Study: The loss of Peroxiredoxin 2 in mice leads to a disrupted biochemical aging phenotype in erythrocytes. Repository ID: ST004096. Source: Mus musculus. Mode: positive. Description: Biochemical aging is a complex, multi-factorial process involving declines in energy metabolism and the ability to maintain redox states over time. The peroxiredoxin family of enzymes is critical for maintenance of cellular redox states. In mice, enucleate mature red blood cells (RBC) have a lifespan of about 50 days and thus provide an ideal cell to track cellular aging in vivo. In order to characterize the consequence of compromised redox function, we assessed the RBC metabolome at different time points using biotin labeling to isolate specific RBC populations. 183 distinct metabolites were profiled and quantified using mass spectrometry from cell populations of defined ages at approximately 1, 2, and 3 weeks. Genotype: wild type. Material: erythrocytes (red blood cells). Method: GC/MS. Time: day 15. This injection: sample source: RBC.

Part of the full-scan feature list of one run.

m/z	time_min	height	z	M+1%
66.1	3.19	1.1e6	-	-
183.0	3.19	3.9e5	-	-
116.1	3.21	3.5e5	-	-
149.1	3.28	5.6e5	1	14
56.1	3.30	1.3e6	-	-
69.1	3.30	7.2e5	-	-
144.2	3.30	5.7e5	1	18
89.1	3.31	3.1e5	-	-
143.1	3.35	5.9e5	-	-
203.2	3.37	1.1e6	1	17
114.2	3.37	6.5e5	-	-
147.1	3.37	1.2e7	1	15
66.1	3.37	9.3e5	-	-
131.0	3.37	7.9e5	1	8
58.1	3.39	1.0e7	-	-
101.1	3.39	8.4e6	-	-
86.1	3.39	3.8e6	1	5
72.0	3.39	3.0e6	-	-
56.1	3.39	1.1e6	-	-
57.1	3.40	6.8e5	-	-
115.2	3.41	1.0e6	-	-
157.5	3.41	7.0e5	-	-
73.0	3.41	3.5e7	1	13
70.1	3.41	2.4e7	1	7
144.1	3.41	1.5e7	1	13
159.1	3.41	9.9e6	1	13
116.0	3.41	6.6e6	1	11
102.1	3.41	5.2e6	-	-
69.1	3.41	3.8e6	-	-
158.2	3.41	3.5e6	-	-
59.1	3.41	2.1e6	-	-
143.1	3.41	1.9e6	-	-
100.0	3.41	1.4e6	-	-
68.1	3.41	1.2e6	-	-
142.1	3.41	8.9e5	-	-
103.1	3.41	8.6e5	-	-
55.1	3.41	7.4e5	-	-
61.1	3.41	6.3e5	-	-
64.5	3.41	6.1e5	-	-
131.1	3.41	6.0e5	-	-
